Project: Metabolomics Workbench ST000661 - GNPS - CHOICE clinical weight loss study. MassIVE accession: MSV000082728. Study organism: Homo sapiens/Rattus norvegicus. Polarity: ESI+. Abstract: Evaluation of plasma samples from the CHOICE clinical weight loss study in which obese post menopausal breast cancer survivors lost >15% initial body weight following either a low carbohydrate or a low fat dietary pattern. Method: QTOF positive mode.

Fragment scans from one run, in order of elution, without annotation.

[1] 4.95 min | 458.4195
325.3153 27
458.4174 100

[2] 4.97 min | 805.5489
184.0736 3
195.0371 6
219.1742 8
219.1854 5
334.1791 24
352.1890 17
457.3691 5
496.2657 7
552.3464 21
570.3497 35
611.1906 11
747.5275 3
770.5062 37
788.5129 81
788.5321 45
805.5470 100

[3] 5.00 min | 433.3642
57.0751 17
71.0886 17
85.1024 21
116.9678 10
117.9724 3
127.1466 17
141.1637 3
149.0253 100
155.0716 13
195.0367 33
197.0449 4
237.0748 33
239.0016 54
275.1703 44
289.1845 36

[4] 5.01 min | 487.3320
146.8732 20
148.8880 2
232.9863 28
319.1448 9
324.9132 10
375.2054 11
427.0116 100
427.0840 8
445.0159 8
445.4124 6
487.3262 8

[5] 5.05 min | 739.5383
184.0720 8
556.4536 2
556.4736 2
622.4642 5
680.4518 15
697.0812 3
739.5355 100

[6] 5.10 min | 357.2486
79.0592 8
162.9464 63
162.9607 12
222.0276 9
236.2403 19
264.2692 15
294.2305 5
348.2469 35
357.2492 100

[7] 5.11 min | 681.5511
104.1112 1
184.0693 2
186.0786 1
223.0571 1
279.1266 1
280.2743 1
397.0543 1
453.1407 1
468.4753 8
474.4576 6
498.4873 19
509.1857 7
565.2435 6
621.3098 23
621.3439 1
622.4771 32
639.3279 3
681.5532 100

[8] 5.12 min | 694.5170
135.1134 1
236.2312 2
253.2544 1
280.2697 2
286.9399 1
346.0197 2
448.7828 4
474.4677 10
492.4783 12
492.5157 1
498.4808 1
579.5323 20
602.9919 1
610.3842 3
624.4123 1
628.4141 1
654.4075 1
654.4266 2
664.9794 11
694.5173 100

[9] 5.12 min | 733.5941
184.0734 41
414.2886 3
414.3125 3
675.5427 100
733.5873 29

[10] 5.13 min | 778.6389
104.1075 4
184.0737 55
217.0201 3
638.4505 2
654.4045 5
694.5035 19
697.5330 22
698.5242 23
718.4662 16
773.5107 27
778.6488 100

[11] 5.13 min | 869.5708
184.0728 28
673.4022 2
675.5431 100
869.5755 24

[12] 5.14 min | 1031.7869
184.0761 2
448.7941 2
694.5205 11
786.0416 2
837.5011 2
906.0582 1
1031.7854 100

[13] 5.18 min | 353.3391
69.0730 30
116.9699 4
127.0898 3
146.8733 19
148.8884 27
190.9415 2
195.0362 11
232.9828 100
250.9937 8
270.1060 5
293.0036 87
353.3422 54

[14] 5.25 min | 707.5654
184.0723 1
186.0804 1
494.4881 3
500.4809 3
518.4969 2
524.5027 17
648.4942 27
705.3112 1
707.5678 100

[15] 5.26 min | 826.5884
86.0981 1
184.0742 18
664.4789 1
723.5396 1
729.5268 6
766.4486 2
766.4738 1
766.5031 3
806.5029 2
806.5609 1
808.4971 1
808.5323 1
808.5847 42
808.6207 8
826.5933 100

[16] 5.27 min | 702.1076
86.0969 3
125.0003 5
184.0733 100
683.5441 4

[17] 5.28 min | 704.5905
124.9999 3
184.0731 100
185.0763 40
186.0780 28
187.0811 4
686.5724 2
702.3353 4

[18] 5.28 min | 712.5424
184.0724 27
185.0831 10
186.0751 3
186.0958 4
262.2551 1
664.4589 18
701.5960 9
712.5406 100

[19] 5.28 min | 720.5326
86.0998 1
184.0707 1
185.0764 1
262.2577 2
280.2585 1
346.0096 1
370.2622 3
418.2076 1
461.7896 3
500.4897 10
500.5133 2
518.4907 12
654.4232 1
662.4242 1
680.4315 9
690.9888 10
691.0112 1
691.0366 1
718.2635 3
720.5334 100

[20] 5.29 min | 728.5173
146.9824 1
184.0731 20
244.9659 1
360.9928 1
500.4853 2
540.4763 21
664.4596 10
723.5348 4
726.2218 1
728.5215 100

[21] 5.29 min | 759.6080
184.0725 38
701.5573 100
759.6078 15

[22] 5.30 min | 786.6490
86.0979 27
184.0716 100
186.0760 4
198.0878 13
715.5770 10
723.5513 8
726.4689 4
726.5221 20
727.4235 4
728.5168 4
728.5358 14
768.5858 7
784.0912 7
784.2115 9

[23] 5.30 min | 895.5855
184.0733 18
701.5589 100
895.5945 15

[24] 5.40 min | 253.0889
59.0640 44
88.9391 2
114.9533 3
116.9680 86
134.9793 8
152.9889 3
195.0358 100
253.0897 8

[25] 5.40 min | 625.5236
116.9684 5
195.0359 100
195.0800 4
431.3496 5
625.5170 73

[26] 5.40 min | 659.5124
81.0759 3
262.2517 4
262.2693 5
500.4841 52
518.4894 73
598.4737 14
599.4473 4
641.5023 16
659.5203 100

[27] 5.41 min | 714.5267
125.0002 11
184.0721 100
262.2548 13
280.2661 6
346.0326 6
488.4710 17
506.4907 28
518.4781 6
529.4855 10
529.4952 6
530.4622 18
531.4637 4
531.4846 20
534.4845 14
655.4774 42
685.0024 21
696.5455 14
712.3190 5

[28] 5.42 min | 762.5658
184.0725 27
185.0703 6
704.5243 100
711.5455 3

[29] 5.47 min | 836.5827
146.9826 2
184.0739 24
777.4581 14
778.5386 100
836.5861 50

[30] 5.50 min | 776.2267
124.9985 3
147.0734 4
167.0551 3
184.0713 17
207.0417 2
223.0625 4
266.9983 8
281.0504 24
297.0770 3
299.0623 7
341.0223 16
355.0697 46
371.1015 37
389.1166 3
415.0401 7
429.0778 2
429.0884 2
429.0994 13
445.1198 27
503.1036 14
503.1227 2
519.1453 5
593.4588 12
717.4584 17
730.5359 6
741.1968 13
741.2132 6
776.2339 100

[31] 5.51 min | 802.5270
146.9829 1
184.0732 4
465.2444 1
488.4810 1
597.4792 1
619.4698 13
743.4630 13
776.5145 1
799.9739 1
802.5326 100

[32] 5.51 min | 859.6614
104.1106 1
184.0734 15
619.4745 1
718.4507 2
743.4583 1
777.5467 4
777.5648 1
799.4971 8
799.5563 2
801.5643 4
841.6600 5
859.6665 100

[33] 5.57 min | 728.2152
125.0001 5
125.0052 6
184.0748 100
264.2726 5

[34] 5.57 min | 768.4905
162.9586 1
184.0728 8
310.3090 1
547.4713 2
569.4413 4
569.4637 1
569.5004 1
709.4196 17
752.5020 1
768.4946 100

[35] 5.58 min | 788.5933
184.0732 15
730.5379 100
788.5934 22

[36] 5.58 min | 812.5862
184.0751 18
502.3343 4
693.4545 2
752.5200 12
753.4581 4
754.5375 100
794.6068 2
812.5979 30

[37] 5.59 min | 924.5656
184.0742 12
730.5377 100
924.5696 27

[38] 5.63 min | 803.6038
184.0733 5
203.1425 2
219.1749 100
220.1783 77
221.1808 19
619.4723 2
620.4718 13
730.4727 4
744.4647 14
786.5338 30

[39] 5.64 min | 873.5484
184.0737 29
219.1748 8
220.1774 17
221.1817 5
327.2871 9
613.5181 100
619.2870 3
620.4854 2
621.4753 9
649.4637 2
756.5534 4
756.5671 6
775.5168 4
776.5424 7
804.5362 7
804.5752 5
813.4421 5
814.5267 10
837.4990 5
873.5450 66

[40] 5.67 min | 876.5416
184.0730 5
476.3081 2
489.2322 1
550.3191 2
595.4660 1
600.2938 1
671.4971 1
693.4922 22
778.5366 5
817.4760 18
817.5144 1
876.5536 100

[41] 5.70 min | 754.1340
184.0728 100
570.4661 36

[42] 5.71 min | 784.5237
125.0008 5
184.0739 86
185.0779 14
186.0770 10
203.1488 4
219.1748 100
643.4772 5
643.5145 6
778.5289 5
782.0889 6

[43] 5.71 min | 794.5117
162.9563 7
184.0739 100
185.0765 20
186.0783 10
573.4948 5
611.4405 13
735.4343 55
735.4807 8
792.0418 6
792.1093 5
792.5441 7

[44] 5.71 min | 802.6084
184.0736 2
203.1429 2
219.1750 100
220.1786 45
597.4899 3
619.4674 34
729.4653 3
743.4604 31
785.5300 22

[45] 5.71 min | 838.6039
184.0732 16
219.1756 2
578.5190 7
619.4743 3
778.5244 3
780.5545 100
838.6054 21

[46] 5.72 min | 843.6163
59.0643 100
184.0752 24
502.3275 17
725.5637 14
726.5425 21
756.5702 49
772.5814 14
802.5370 22
840.9286 7

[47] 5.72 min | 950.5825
184.0736 11
756.5532 100
950.5827 27

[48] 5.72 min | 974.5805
184.0730 12
756.5515 3
780.5557 100
974.5829 20

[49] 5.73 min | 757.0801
125.0008 4
184.0735 100
754.1671 3

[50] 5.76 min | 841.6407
86.0986 4
184.0747 3
185.0777 1
187.0826 1
198.0906 3
770.5726 10
782.5629 4
782.6110 1
783.5630 20
823.5462 1
838.9766 1
841.6432 100

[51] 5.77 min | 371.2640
104.1104 4
116.9692 11
118.9206 11
162.9476 46
162.9692 2
195.0387 25
264.2727 17
294.2203 8
328.9963 4
329.0136 12
362.2639 32
371.2650 100
